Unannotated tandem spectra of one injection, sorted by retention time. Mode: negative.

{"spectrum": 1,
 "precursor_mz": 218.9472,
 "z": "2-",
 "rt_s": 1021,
 "mz_values": [54.321, 60.645, 61.987, 66.360, 71.577, 102.539, 127.871, 129.681, 129.867, 130.888, 132.990, 142.897, 143.013, 143.898, 149.035, 154.992, 157.885, 158.893, 159.893, 160.842, 170.987, 171.004, 172.883, 174.989, 175.020, 175.038, 178.993, 186.889, 187.889, 190.992, 198.982, 199.000, 201.835, 201.881, 202.887],
 "intensity_values": [3, 6, 7, 3, 3, 3, 3, 3, 8, 4, 6, 8, 3, 5, 4, 8, 8, 18, 12, 100, 15, 4, 5, 45, 3, 9, 19, 5, 6, 12, 17, 21, 9, 4, 4]}

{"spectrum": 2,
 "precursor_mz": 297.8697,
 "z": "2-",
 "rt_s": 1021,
 "mz_values": [60.938, 125.872, 219.846, 224.909, 228.903, 242.919, 246.869, 260.885, 261.893, 297.870],
 "intensity_values": [2, 3, 45, 2, 4, 4, 19, 29, 100, 3]}

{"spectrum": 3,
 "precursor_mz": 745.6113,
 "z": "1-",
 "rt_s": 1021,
 "mz_values": [52.448, 60.934, 86.868, 99.305, 103.470, 109.696, 215.363, 702.111],
 "intensity_values": [39, 100, 44, 41, 44, 39, 40, 62]}

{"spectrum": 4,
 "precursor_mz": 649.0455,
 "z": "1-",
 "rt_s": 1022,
 "mz_values": [54.907, 60.937, 60.940, 105.082, 196.990, 213.014, 327.006, 347.013, 367.020, 387.030, 435.023, 521.018, 536.655, 580.050, 629.042, 649.047],
 "intensity_values": [1, 2, 1, 1, 1, 2, 2, 2, 2, 2, 18, 2, 1, 2, 2, 100]}

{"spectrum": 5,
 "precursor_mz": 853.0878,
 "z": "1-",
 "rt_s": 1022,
 "mz_values": [115.072, 213.013, 283.179, 315.200, 323.375, 375.375, 599.584, 853.081],
 "intensity_values": [26, 34, 24, 26, 27, 24, 27, 100]}

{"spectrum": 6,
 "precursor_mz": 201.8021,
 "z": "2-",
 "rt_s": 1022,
 "mz_values": [141.867, 158.893, 159.893, 164.836, 166.833, 201.802, 217.416],
 "intensity_values": [3, 2, 42, 100, 31, 83, 2]}

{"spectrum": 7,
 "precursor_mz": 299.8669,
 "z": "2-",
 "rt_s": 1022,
 "mz_values": [60.618, 68.995, 99.925, 112.985, 162.839, 175.942, 187.942, 210.894, 218.055, 219.846, 221.843, 221.866, 222.850, 228.904, 230.901, 242.920, 246.870, 248.866, 260.886, 261.893, 262.882, 263.890, 279.992, 299.868, 301.703],
 "intensity_values": [3, 5, 3, 18, 2, 3, 5, 2, 9, 22, 38, 2, 3, 5, 2, 5, 11, 23, 11, 46, 29, 100, 3, 5, 2]}

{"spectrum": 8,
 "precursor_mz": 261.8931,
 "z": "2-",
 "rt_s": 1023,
 "mz_values": [60.615, 60.619, 99.925, 125.872, 153.868, 160.842, 162.838, 184.876, 201.835, 202.887, 210.892, 218.032, 218.060, 219.846, 220.854, 223.839, 224.908, 225.799, 225.836, 228.903, 242.919, 243.810, 246.869, 261.893],
 "intensity_values": [2, 2, 11, 2, 11, 82, 6, 5, 3, 6, 11, 7, 5, 100, 7, 23, 7, 12, 4, 23, 23, 12, 42, 51]}

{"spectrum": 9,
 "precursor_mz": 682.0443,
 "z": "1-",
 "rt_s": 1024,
 "mz_values": [83.049, 92.995, 130.001, 138.018, 143.011, 213.014, 213.036, 215.994, 229.010, 239.012, 373.129, 453.034, 475.291, 650.056, 682.043],
 "intensity_values": [4, 3, 3, 3, 21, 42, 4, 34, 6, 8, 3, 100, 3, 11, 44]}

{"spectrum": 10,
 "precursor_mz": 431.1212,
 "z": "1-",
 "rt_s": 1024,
 "mz_values": [57.008, 60.936, 60.939, 97.038, 143.049, 171.056, 173.058, 187.098, 199.038, 215.944, 215.975, 216.010, 231.010, 231.075, 301.705, 370.989, 390.993, 411.007],
 "intensity_values": [6, 3, 3, 2, 4, 6, 41, 2, 65, 3, 15, 5, 6, 100, 4, 2, 8, 10]}

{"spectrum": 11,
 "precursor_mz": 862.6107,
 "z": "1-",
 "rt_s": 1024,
 "mz_values": [60.938, 98.959, 213.015, 214.999, 301.704, 604.433, 702.385, 708.963],
 "intensity_values": [70, 28, 100, 25, 67, 28, 36, 31]}

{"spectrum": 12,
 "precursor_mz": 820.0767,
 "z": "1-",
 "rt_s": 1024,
 "mz_values": [60.853, 104.431, 126.768, 215.335, 215.361, 252.265, 365.883, 820.078],
 "intensity_values": [24, 11, 14, 100, 43, 10, 11, 62]}

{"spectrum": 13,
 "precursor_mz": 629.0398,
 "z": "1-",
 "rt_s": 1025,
 "mz_values": [52.967, 60.938, 60.941, 164.091, 215.015, 215.047, 215.082, 215.107, 301.706, 609.042, 629.039],
 "intensity_values": [1, 2, 2, 1, 2, 12, 4, 2, 2, 3, 100]}

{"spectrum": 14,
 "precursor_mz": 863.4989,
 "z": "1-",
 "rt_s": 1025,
 "mz_values": [135.927, 160.154, 213.015, 219.133, 511.108],
 "intensity_values": [24, 25, 86, 100, 27]}

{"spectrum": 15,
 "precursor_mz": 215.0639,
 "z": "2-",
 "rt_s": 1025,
 "mz_values": [55.083, 59.013, 60.581, 60.585, 64.082, 73.029, 75.855, 78.888, 99.693, 102.758, 116.995, 122.894, 122.968, 125.872, 126.881, 128.995, 138.473, 147.898, 153.128, 157.863, 159.043, 164.996, 166.992, 170.871, 171.103, 182.859, 185.270, 186.899, 186.999, 194.988, 195.007, 197.118, 219.128],
 "intensity_values": [3, 3, 3, 5, 3, 2, 3, 3, 3, 3, 4, 5, 2, 100, 6, 8, 3, 2, 7, 32, 8, 4, 17, 3, 3, 35, 3, 4, 3, 29, 8, 3, 13]}

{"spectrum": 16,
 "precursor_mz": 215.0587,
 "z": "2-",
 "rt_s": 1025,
 "mz_values": [56.639, 66.784, 67.276, 85.065, 116.995, 122.893, 125.872, 126.881, 127.870, 128.995, 148.126, 153.128, 157.863, 159.042, 166.992, 171.102, 175.000, 182.860, 186.898, 194.988, 195.007, 197.119, 219.112, 219.138],
 "intensity_values": [3, 3, 3, 3, 8, 3, 100, 9, 4, 8, 3, 7, 26, 11, 22, 4, 4, 38, 3, 34, 8, 5, 13, 5]}

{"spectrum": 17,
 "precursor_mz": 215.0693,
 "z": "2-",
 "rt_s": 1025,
 "mz_values": [53.841, 60.582, 78.918, 79.846, 116.995, 122.893, 125.872, 126.880, 127.869, 128.995, 153.128, 157.863, 159.042, 166.992, 167.006, 170.869, 171.103, 182.859, 194.988, 195.007, 197.118, 215.068, 219.102, 219.127],
 "intensity_values": [2, 4, 3, 2, 4, 5, 100, 7, 3, 8, 6, 24, 5, 15, 2, 3, 4, 28, 29, 5, 4, 6, 8, 4]}

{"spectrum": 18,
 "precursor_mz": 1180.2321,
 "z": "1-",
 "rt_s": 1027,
 "mz_values": [93.024, 136.127, 741.659, 1180.226],
 "intensity_values": [15, 14, 15, 100]}

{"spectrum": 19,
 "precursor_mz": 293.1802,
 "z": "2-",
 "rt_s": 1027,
 "mz_values": [60.942, 60.945, 92.995, 96.959, 101.882, 162.839, 164.837, 216.990, 217.512, 233.005, 242.987, 250.942, 252.990, 272.999, 293.180, 301.647, 301.713],
 "intensity_values": [1, 1, 2, 48, 1, 2, 1, 1, 4, 1, 2, 1, 4, 5, 100, 2, 1]}

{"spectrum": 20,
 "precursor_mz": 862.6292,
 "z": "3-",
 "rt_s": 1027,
 "mz_values": [702.453],
 "intensity_values": [100]}

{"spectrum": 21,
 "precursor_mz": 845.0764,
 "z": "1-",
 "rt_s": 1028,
 "mz_values": [218.119, 218.144, 380.097, 393.183, 463.805, 845.076],
 "intensity_values": [42, 100, 27, 22, 26, 38]}

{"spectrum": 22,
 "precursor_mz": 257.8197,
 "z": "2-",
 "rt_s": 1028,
 "mz_values": [219.846, 221.843, 257.820],
 "intensity_values": [50, 100, 2]}

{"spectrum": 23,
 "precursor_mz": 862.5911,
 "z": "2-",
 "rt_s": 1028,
 "mz_values": [60.844, 62.584, 100.079, 112.740, 197.106, 213.014, 214.430, 215.389, 225.273],
 "intensity_values": [22, 8, 8, 10, 8, 22, 8, 100, 7]}

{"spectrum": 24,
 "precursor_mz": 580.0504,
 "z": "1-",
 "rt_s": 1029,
 "mz_values": [173.009, 185.173, 218.991, 219.016, 367.036, 491.043, 540.033, 559.036, 560.044, 580.050],
 "intensity_values": [1, 1, 2, 1, 9, 2, 1, 2, 2, 100]}

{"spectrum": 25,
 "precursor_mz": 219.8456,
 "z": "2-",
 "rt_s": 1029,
 "mz_values": [60.582, 129.866, 143.898, 158.885, 159.894, 160.842, 160.892, 166.867, 184.876, 187.889, 201.835, 201.880, 202.887, 219.846, 237.856],
 "intensity_values": [1, 2, 1, 1, 2, 23, 1, 1, 1, 1, 3, 1, 2, 100, 1]}

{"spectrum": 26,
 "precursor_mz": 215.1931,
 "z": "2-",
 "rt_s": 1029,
 "mz_values": [60.583, 116.995, 122.893, 125.872, 126.881, 127.870, 128.995, 153.128, 157.863, 159.043, 166.992, 167.008, 170.870, 182.859, 194.988, 195.007, 197.119, 219.107, 219.134],
 "intensity_values": [3, 4, 4, 100, 6, 3, 6, 3, 24, 4, 12, 2, 4, 24, 20, 5, 5, 4, 6]}

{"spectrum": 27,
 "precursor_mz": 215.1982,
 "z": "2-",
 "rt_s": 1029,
 "mz_values": [52.919, 59.901, 60.936, 61.987, 65.176, 75.845, 104.653, 116.244, 116.995, 122.894, 125.873, 126.880, 127.870, 128.995, 147.005, 153.128, 154.625, 157.863, 159.042, 162.180, 166.992, 167.007, 169.313, 170.870, 182.859, 186.898, 194.987, 195.006, 197.118, 239.701],
 "intensity_values": [2, 2, 5, 3, 2, 2, 2, 2, 4, 3, 100, 8, 3, 6, 3, 5, 2, 27, 5, 2, 14, 2, 2, 3, 24, 2, 23, 5, 6, 2]}

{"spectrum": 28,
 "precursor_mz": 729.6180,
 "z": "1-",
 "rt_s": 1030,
 "mz_values": [53.320, 59.689, 60.934, 114.486, 153.413, 206.393, 301.660, 701.864],
 "intensity_values": [38, 37, 100, 36, 41, 42, 93, 60]}

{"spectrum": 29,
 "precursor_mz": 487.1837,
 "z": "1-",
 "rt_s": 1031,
 "mz_values": [73.040, 85.040, 173.058, 187.941, 203.104, 218.947, 259.107, 265.751, 301.118, 426.986, 487.184],
 "intensity_values": [76, 8, 8, 3, 2, 13, 100, 2, 3, 3, 61]}

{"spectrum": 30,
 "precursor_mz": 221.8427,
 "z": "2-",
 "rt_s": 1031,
 "mz_values": [60.936, 99.925, 118.899, 121.029, 133.044, 145.898, 154.993, 160.886, 161.894, 162.839, 176.837, 176.905, 177.913, 189.889, 203.831, 204.882, 218.913, 218.946, 221.843],
 "intensity_values": [1, 1, 1, 2, 1, 1, 1, 1, 2, 32, 5, 1, 1, 1, 3, 1, 1, 1, 100]}

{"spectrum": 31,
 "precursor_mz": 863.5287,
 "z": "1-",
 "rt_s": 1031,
 "mz_values": [60.936, 60.940, 88.047, 131.016, 213.014],
 "intensity_values": [53, 49, 24, 22, 100]}

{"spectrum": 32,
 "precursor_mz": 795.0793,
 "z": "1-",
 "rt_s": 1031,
 "mz_values": [83.068, 112.839, 215.943, 215.969, 301.700, 686.273, 718.118, 795.082],
 "intensity_values": [12, 14, 58, 100, 32, 16, 14, 53]}

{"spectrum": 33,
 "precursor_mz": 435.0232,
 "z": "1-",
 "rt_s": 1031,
 "mz_values": [215.937, 215.963, 233.006, 327.007, 347.012, 367.021, 395.006, 415.020, 435.024],
 "intensity_values": [3, 2, 1, 3, 3, 1, 1, 3, 100]}

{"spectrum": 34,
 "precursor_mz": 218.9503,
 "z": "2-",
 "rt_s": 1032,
 "mz_values": [51.220, 57.130, 60.613, 61.987, 94.611, 99.925, 108.989, 122.108, 129.866, 132.990, 142.898, 143.899, 154.992, 157.885, 158.892, 159.894, 160.842, 170.987, 171.003, 174.990, 175.038, 178.993, 184.877, 186.888, 187.889, 190.993, 198.982, 198.999, 201.835],
 "intensity_values": [3, 4, 8, 5, 3, 4, 4, 3, 9, 11, 8, 9, 8, 9, 15, 15, 100, 19, 3, 51, 10, 16, 4, 7, 4, 10, 24, 26, 7]}

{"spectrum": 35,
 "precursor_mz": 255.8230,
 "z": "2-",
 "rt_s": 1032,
 "mz_values": [112.985, 219.846],
 "intensity_values": [2, 100]}

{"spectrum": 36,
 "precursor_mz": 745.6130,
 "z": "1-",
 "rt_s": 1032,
 "mz_values": [60.575, 92.492, 96.944, 125.275, 135.003, 219.393, 326.551, 345.620, 434.482],
 "intensity_values": [30, 19, 21, 22, 19, 100, 29, 20, 21]}

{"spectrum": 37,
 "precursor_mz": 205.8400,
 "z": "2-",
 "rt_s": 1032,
 "mz_values": [125.873, 157.863, 159.885, 160.842, 161.850, 162.893, 164.895, 205.840, 217.437],
 "intensity_values": [100, 25, 2, 28, 26, 4, 5, 4, 3]}

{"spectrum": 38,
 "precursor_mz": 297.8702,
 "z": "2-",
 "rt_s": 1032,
 "mz_values": [125.872, 134.894, 210.892, 217.439, 219.846, 228.904, 242.918, 246.869, 260.885, 261.893, 297.870],
 "intensity_values": [3, 3, 2, 6, 38, 4, 3, 18, 26, 100, 4]}

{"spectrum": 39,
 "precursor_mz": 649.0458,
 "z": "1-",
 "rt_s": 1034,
 "mz_values": [147.955, 213.015, 292.754, 316.220, 347.010, 367.020, 387.027, 435.023, 502.586, 580.052, 609.032, 629.039, 649.047],
 "intensity_values": [1, 2, 1, 1, 2, 2, 2, 21, 2, 4, 2, 3, 100]}

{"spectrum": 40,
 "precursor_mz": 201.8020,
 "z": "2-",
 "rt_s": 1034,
 "mz_values": [141.868, 158.893, 159.893, 160.892, 164.836, 166.833, 201.802, 219.845],
 "intensity_values": [3, 2, 48, 3, 100, 31, 86, 4]}

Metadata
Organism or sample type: Danio rerio
Instrument: Thermo Q Exactive HF-X Orbitrap
Study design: Lipidomics of skeletal muscle from zebrafish lacking Tango2, a gene mutated in human episodic rhabdomyolysis, compared with wild-type siblings. The study asks how Tango2 deficiency alters glycerolipid composition at the basal state.
Material: muscle
Genotype: tango2 mutant
Time: 4 weeks
Method: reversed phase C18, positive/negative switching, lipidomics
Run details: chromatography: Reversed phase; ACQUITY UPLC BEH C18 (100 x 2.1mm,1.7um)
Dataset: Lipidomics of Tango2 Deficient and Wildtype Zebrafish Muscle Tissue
